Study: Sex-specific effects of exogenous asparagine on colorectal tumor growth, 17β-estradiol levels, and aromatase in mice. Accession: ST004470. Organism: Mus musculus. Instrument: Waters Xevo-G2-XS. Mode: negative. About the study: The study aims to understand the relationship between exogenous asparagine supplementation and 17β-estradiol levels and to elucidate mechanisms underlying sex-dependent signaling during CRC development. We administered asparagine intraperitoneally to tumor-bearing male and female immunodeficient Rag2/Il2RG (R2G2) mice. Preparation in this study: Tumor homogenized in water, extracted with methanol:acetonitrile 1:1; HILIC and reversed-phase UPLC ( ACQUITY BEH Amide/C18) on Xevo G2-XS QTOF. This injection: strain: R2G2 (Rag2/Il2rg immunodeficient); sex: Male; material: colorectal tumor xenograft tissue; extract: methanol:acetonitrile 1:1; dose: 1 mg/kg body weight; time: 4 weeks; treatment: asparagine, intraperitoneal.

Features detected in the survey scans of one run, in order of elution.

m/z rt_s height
368.259 40 1.6e3
673.592 40 1.6e3
667.551 40 1.5e3
417.291 40 1.4e3
719.580 40 1.2e3
221.154 40 1.0e3
584.470 40 5.7e3
251.059 40 5.3e3
611.511 40 4.6e3
671.579 40 3.9e3
619.431 40 3.0e3
693.565 40 2.8e3
597.426 40 2.5e3
487.282 40 2.3e3
623.436 40 2.2e3
599.442 40 2.1e3
511.282 40 2.0e3
348.223 40 2.0e3
612.505 40 1.8e3
695.579 40 1.6e3
641.402 40 1.1e3
79.956 40 9.0e2
579.436 41 4.4e3
429.263 41 3.4e3
237.183 41 2.4e3
589.518 41 2.2e3
645.565 41 2.0e3
427.246 41 1.8e3
601.449 41 1.8e3
742.538 41 1.6e3
148.999 41 1.5e3
539.503 41 1.4e3
573.427 41 1.3e3
421.226 41 1.1e3
239.199 41 5.3e3
401.162 41 5.3e3
533.454 41 4.9e3
555.436 41 3.8e3
587.498 41 3.7e3
511.471 41 2.7e3
371.218 41 2.6e3
490.355 41 2.1e3
601.457 41 1.7e3
740.515 41 1.6e3
412.206 41 1.3e3
741.518 41 1.2e3
320.188 41 1.1e3
563.501 41 6.5e3
535.472 41 6.4e3
683.411 41 5.4e3
537.486 41 5.3e3
729.401 41 3.4e3
347.218 41 3.3e3
453.263 41 2.9e3
531.436 41 2.6e3
565.514 41 2.5e3
258.080 41 2.3e3
182.044 41 1.5e3
407.222 41 1.5e3
343.224 41 1.4e3
651.338 41 1.3e3
476.278 41 1.3e3
344.151 42 4.3e3
222.020 42 3.1e3
229.071 42 3.0e3
509.455 42 2.5e3
349.234 42 2.5e3
829.497 42 1.6e3
321.206 42 1.6e3
447.165 42 1.6e3
341.186 42 5.7e3
397.331 42 3.0e3
148.039 42 2.2e3
950.475 42 2.0e3
914.636 42 4.5e3
263.021 42 4.3e3
320.075 42 4.1e3
916.648 42 3.5e3
1169.738 42 3.4e3
1167.717 42 2.9e3
1145.733 42 2.7e3
1191.722 42 2.6e3
369.125 42 2.1e3
375.221 42 1.2e3
312.170 42 9.0e2
863.483 43 4.4e3
247.168 43 3.6e3
1143.718 43 2.5e3
239.995 43 1.6e3
503.408 43 1.6e3
402.994 43 1.4e3
513.198 43 1.1e3
862.602 43 6.0e3
355.320 43 3.6e3
341.304 43 2.3e3
501.391 43 1.8e3
160.039 43 9.5e2
353.304 43 4.0e3
308.003 43 2.9e3
315.135 43 1.9e3
397.223 43 1.5e3
831.512 43 1.3e3
782.525 44 2.5e3
833.531 44 2.5e3
1118.679 44 2.2e3
832.559 44 2.2e3
175.111 44 2.1e3
789.467 44 5.7e3
805.500 44 5.2e3
783.518 44 5.0e3
807.511 44 3.7e3
810.530 44 1.3e3
185.041 44 5.5e3
757.499 44 5.1e3
133.990 44 1.9e3
411.344 44 1.3e3
483.322 45 5.3e3
459.322 45 4.5e3
881.498 45 4.2e3
260.093 45 3.9e3
803.562 45 3.7e3
986.750 45 2.6e3
960.737 45 2.3e3
488.341 45 1.9e3
988.773 45 1.7e3
754.532 45 6.8e3
583.252 45 6.7e3
155.106 45 6.4e3
715.456 45 5.0e3
1147.750 45 4.0e3
235.169 45 3.9e3
355.282 45 3.4e3
808.544 45 3.2e3
1173.768 45 3.1e3
1175.779 45 3.0e3
857.496 45 2.9e3
805.516 45 2.5e3
1121.735 45 2.0e3
229.179 45 6.4e3
263.163 45 6.2e3
786.507 45 6.0e3
809.490 45 5.7e3
234.062 45 5.2e3
505.343 45 5.1e3
836.513 45 4.7e3
813.522 45 4.6e3
384.255 45 4.0e3
317.208 45 4.0e3
413.287 45 3.6e3
411.273 45 3.1e3
387.271 45 3.1e3
698.505 45 3.0e3
812.515 45 2.9e3
839.530 45 2.8e3
345.239 45 2.5e3
183.138 45 2.4e3
181.157 45 2.1e3
251.163 45 6.3e3
415.221 45 5.7e3
714.500 45 5.6e3
961.747 45 4.5e3
347.257 45 4.0e3
702.532 45 3.4e3
689.433 45 3.1e3
151.074 45 2.6e3
651.493 45 2.4e3
291.159 45 2.4e3
247.168 46 6.1e3
613.481 46 5.8e3
201.146 46 5.5e3
599.464 46 5.4e3
693.465 46 5.0e3
177.089 46 4.5e3
451.281 46 3.4e3
687.518 46 3.2e3
165.021 46 2.9e3
172.023 46 2.2e3
731.507 46 6.9e3
244.197 46 5.6e3
716.520 46 5.5e3
423.252 46 4.5e3
690.505 46 3.8e3
854.670 46 5.8e3
700.521 46 5.8e3
712.480 46 5.6e3
711.469 46 4.1e3
856.682 46 4.0e3
810.677 46 3.8e3
551.335 46 3.3e3
351.215 46 3.0e3
714.998 46 1.4e3
724.483 47 6.2e3
808.659 47 4.2e3
696.535 47 2.8e3
338.268 47 2.1e3
849.577 47 2.1e3
671.521 47 1.9e3
739.001 47 1.2e3
281.419 47 4.6e3
257.238 47 4.5e3
711.477 47 3.7e3
723.976 47 2.1e3
549.318 47 1.6e3
144.960 47 1.5e3
190.946 47 1.4e3
728.006 47 1.3e3
330.249 47 1.1e3
698.970 47 1.1e3
710.970 47 1.0e3
255.396 47 6.1e3
173.116 47 6.0e3
645.505 47 4.7e3
251.199 47 2.1e3
792.570 47 2.1e3
832.604 47 1.5e3
149.999 47 1.4e3
302.218 47 1.2e3
754.567 47 1.1e3
365.341 47 1.0e3
164.033 47 9.1e2
350.238 47 8.6e2
135.044 47 7.5e2
225.186 48 6.9e3
323.218 48 3.5e3
728.551 48 2.9e3
363.248 48 2.5e3
581.450 48 1.6e3
648.624 48 1.2e3
531.436 48 9.3e2
148.998 48 8.5e2
337.234 48 4.5e3
154.946 48 4.2e3
347.218 48 3.6e3
76.969 48 2.0e3
830.589 48 1.7e3
583.468 48 1.5e3
373.198 48 1.4e3
385.233 48 1.1e3
533.453 48 1.1e3
1014.802 48 1.0e3
467.314 48 9.2e2
1012.782 48 9.1e2
202.984 48 9.0e2
555.438 48 8.7e2
485.275 48 8.6e2
672.494 48 8.5e2
804.572 48 3.6e3
779.562 48 1.7e3
371.215 48 1.3e3
889.625 48 1.2e3
411.274 48 9.8e2
536.501 48 9.7e2
561.481 48 9.2e2
650.642 48 8.3e2
560.471 48 7.8e2
694.628 48 7.4e2
631.384 48 7.3e2
169.085 49 1.3e3
847.566 49 9.2e2
407.274 49 7.9e2
816.574 49 9.8e2
312.253 49 9.4e2
364.210 49 8.3e2
887.613 49 7.5e2
361.234 49 3.1e3
349.233 49 3.1e3
172.956 49 2.9e3
711.976 49 1.4e3
324.221 49 7.8e2
465.299 49 7.3e2
119.015 50 2.1e3
888.618 50 1.9e3
233.151 50 1.5e3
135.969 50 1.3e3
399.216 50 1.0e3
477.389 50 8.3e2
242.102 50 8.2e2
340.204 50 9.1e2
421.223 50 7.8e2
351.219 50 2.3e3
359.182 50 9.8e2
338.232 50 7.9e2
353.203 51 2.1e3
285.266 51 1.2e3
437.269 51 8.6e2
315.135 51 1.3e3
846.530 51 9.8e2
887.600 51 8.0e2
205.158 51 2.5e3
712.483 51 1.6e3
204.031 51 1.0e3
224.170 51 9.4e2
305.817 52 9.5e2
806.590 52 8.9e2
265.147 52 4.5e3
345.165 52 1.6e3
238.070 52 1.5e3
237.107 52 1.0e3
397.224 53 1.4e3
701.523 53 1.4e3
121.970 53 1.2e3
790.558 53 1.1e3
694.628 53 9.8e2
788.518 53 7.4e2
325.182 54 3.6e3
776.495 54 3.3e3
243.043 54 1.3e3
674.510 54 9.7e2
694.631 54 8.6e2
311.289 54 8.4e2
220.026 54 2.5e3
369.299 54 1.8e3
740.523 54 1.6e3
767.484 54 1.5e3
229.037 54 1.2e3
719.487 54 8.6e2
648.629 54 8.5e2
441.249 54 8.0e2
582.508 54 7.8e2
778.511 54 2.7e3
792.483 54 1.5e3
801.557 54 9.1e2
702.526 54 8.7e2
175.111 54 8.7e2
373.204 54 8.1e2
599.496 54 8.1e2
269.099 54 7.8e2
144.044 55 2.7e3
777.502 55 1.4e3
780.521 55 7.9e2
169.122 55 1.6e3
229.142 55 1.2e3
376.232 55 1.2e3
713.486 55 9.9e2
241.179 55 3.4e3
353.202 55 2.1e3
886.608 55 9.3e2
768.487 55 8.0e2
239.161 56 1.6e3
674.500 56 1.0e3
699.505 56 8.5e2
717.472 56 8.4e2
207.136 56 7.7e2
311.167 56 3.6e3
185.011 56 2.2e3
245.138 56 1.1e3
299.257 56 4.7e3
237.107 56 1.5e3
317.090 56 1.1e3
273.134 56 9.7e2
749.523 56 8.8e2
115.074 56 1.3e3
270.044 56 7.6e2
80.916 57 4.2e3
702.536 57 8.1e2
764.542 57 3.2e3
140.984 57 2.5e3
163.894 57 1.2e3
567.385 57 8.4e2
165.892 57 1.5e3
182.823 57 1.5e3
130.058 57 1.2e3
583.251 57 9.4e2
326.186 57 8.8e2
779.555 57 8.7e2
845.522 57 8.4e2
180.825 57 7.8e2
391.228 57 7.3e2
78.918 58 2.9e3
407.132 58 1.1e3
300.260 58 1.0e3
273.063 58 1.0e3
196.010 58 9.0e2
730.567 58 8.9e2
193.158 58 1.2e3
305.814 58 8.4e2
630.513 58 8.2e2
372.166 58 8.0e2
719.479 58 7.2e2
749.514 59 1.1e3
790.547 59 8.9e2
730.555 59 8.2e2
750.525 59 1.0e3
353.197 60 2.4e3
601.317 60 1.9e3
169.085 60 1.5e3
135.943 60 1.3e3
248.077 60 1.0e3
702.530 61 7.4e2
284.267 61 4.9e3
740.518 61 1.8e3
397.225 61 1.2e3
375.098 61 9.0e2
221.151 62 4.5e3
125.095 62 2.9e3
402.249 62 8.6e2
599.469 62 8.2e2
719.489 62 7.6e2
347.124 62 7.5e2
361.114 62 1.0e3
